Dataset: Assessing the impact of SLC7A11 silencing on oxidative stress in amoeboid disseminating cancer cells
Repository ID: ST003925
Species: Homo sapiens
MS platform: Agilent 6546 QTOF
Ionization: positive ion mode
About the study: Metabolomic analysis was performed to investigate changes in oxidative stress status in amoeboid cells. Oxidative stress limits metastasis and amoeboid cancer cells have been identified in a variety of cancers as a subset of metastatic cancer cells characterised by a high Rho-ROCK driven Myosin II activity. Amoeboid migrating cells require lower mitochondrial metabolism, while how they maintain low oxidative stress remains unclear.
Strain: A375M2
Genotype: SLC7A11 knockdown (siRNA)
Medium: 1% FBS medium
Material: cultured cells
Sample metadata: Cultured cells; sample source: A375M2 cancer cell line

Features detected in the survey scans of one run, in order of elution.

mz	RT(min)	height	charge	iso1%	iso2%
929.768	12.74	1.1e4	-	-	-
1186.458	12.74	1.1e4	-	-	-
1277.773	12.74	1.0e4	-	-	-
1188.754	12.74	1.0e4	-	-	-
1186.556	12.74	8.3e3	-	-	-
1188.661	12.74	8.2e3	-	-	-
1193.051	12.74	8.1e3	-	-	-
1186.756	12.74	7.7e3	-	-	-
1188.568	12.74	7.5e3	-	-	-
1078.784	12.74	7.4e3	-	-	-
1076.779	12.74	7.3e3	-	-	-
1076.873	12.74	7.2e3	-	-	-
1186.365	12.74	7.1e3	2	76	-
1077.053	12.74	7.1e3	-	-	-
1192.951	12.74	7.0e3	2	99	-
1184.656	12.74	7.0e3	-	-	-
1078.872	12.74	6.9e3	-	-	-
1138.373	12.74	6.8e3	-	-	-
1195.250	12.74	6.8e3	-	-	-
1080.779	12.74	6.4e3	-	-	-
1193.252	12.74	6.3e3	-	-	-
1082.692	12.74	6.2e3	-	-	-
1191.274	12.74	6.0e3	-	-	-
1293.680	12.74	5.8e3	-	-	-
1140.810	12.74	5.5e3	-	-	-
1294.045	12.74	5.5e3	-	-	-
1088.315	12.74	5.3e3	-	-	-
1082.876	12.76	9.3e3	-	-	-
1188.864	12.76	8.9e3	-	-	-
1186.670	12.76	8.4e3	-	-	-
1080.690	12.76	7.3e3	-	-	-
1022.547	12.76	7.0e3	-	-	-
1191.345	12.76	6.8e3	-	-	-
1082.781	12.76	6.6e3	-	-	-
1082.235	12.76	6.5e3	-	-	-
1318.404	12.76	5.7e3	-	-	-
1195.562	12.76	5.6e3	-	-	-
1084.503	12.76	5.1e3	-	-	-
1150.382	12.76	5.0e3	-	-	-
351.094	12.77	2.4e4	-	-	-
1022.645	12.77	1.1e4	-	-	-
1022.826	12.77	9.3e3	-	-	-
1193.346	12.77	7.0e3	-	-	-
1278.298	12.77	6.8e3	-	-	-
1184.471	12.77	6.8e3	-	-	-
1320.512	12.77	6.3e3	-	-	-
1082.593	12.77	6.1e3	-	-	-
1277.637	12.77	5.3e3	-	-	-
1304.895	12.77	5.1e3	-	-	-
328.159	12.81	2.2e4	-	-	-
306.178	12.81	1.8e4	-	-	-
257.123	12.81	1.4e4	-	-	-
1135.702	12.81	9.8e3	3	114	-
1023.031	12.81	6.5e3	-	-	-
296.157	12.84	1.2e4	-	-	-
318.138	12.84	9.6e3	-	-	-
280.133	12.84	9.2e3	-	-	-
1293.426	12.84	7.1e3	-	-	-
126.053	12.84	5.7e3	-	-	-
1136.388	12.84	5.5e3	-	-	-
929.400	12.84	5.0e3	-	-	-
1022.340	12.86	8.9e3	-	-	-
283.111	12.86	8.0e3	-	-	-
1138.488	12.87	7.1e3	-	-	-
118.927	12.87	5.4e3	-	-	-
610.800	12.89	5.6e3	-	-	-
1069.531	12.91	1.5e4	2	65	-
1222.037	12.91	1.5e4	-	-	-
1069.288	12.91	9.5e3	2	124	-
1222.489	12.91	9.0e3	-	-	-
1074.409	12.91	7.3e3	-	-	-
1425.539	12.91	6.7e3	3	131	-
1225.460	12.91	5.9e3	-	-	-
1247.185	12.91	5.8e3	-	-	-
1252.886	12.91	5.3e3	-	-	-
1222.467	12.92	1.8e4	-	-	-
1222.321	12.92	1.8e4	-	-	-
1222.180	12.92	1.7e4	-	-	-
1069.660	12.92	1.2e4	-	-	-
1222.604	12.92	1.2e4	-	-	-
1221.898	12.92	1.2e4	1	63	-
1425.704	12.92	8.8e3	-	-	-
1425.890	12.92	8.1e3	-	-	-
1135.597	12.92	5.5e3	3	144	-
1323.640	12.92	5.2e3	-	-	-
1222.051	12.94	1.4e4	-	-	-
1222.616	12.94	1.3e4	-	-	-
1069.412	12.94	1.2e4	2	76	-
1222.631	12.94	8.6e3	-	-	-
1222.757	12.94	8.5e3	-	-	-
1069.800	12.94	6.0e3	-	-	-
1138.578	12.94	5.8e3	-	-	-
1070.161	12.94	5.6e3	-	-	-
285.323	12.94	5.6e3	-	-	-
1426.041	12.94	5.4e3	-	-	-
1277.892	12.96	5.6e3	-	-	-
1293.802	12.96	5.3e3	-	-	-
1069.900	12.97	7.1e3	-	-	-
252.154	12.97	7.1e3	-	-	-
283.112	13.01	7.0e3	-	-	-
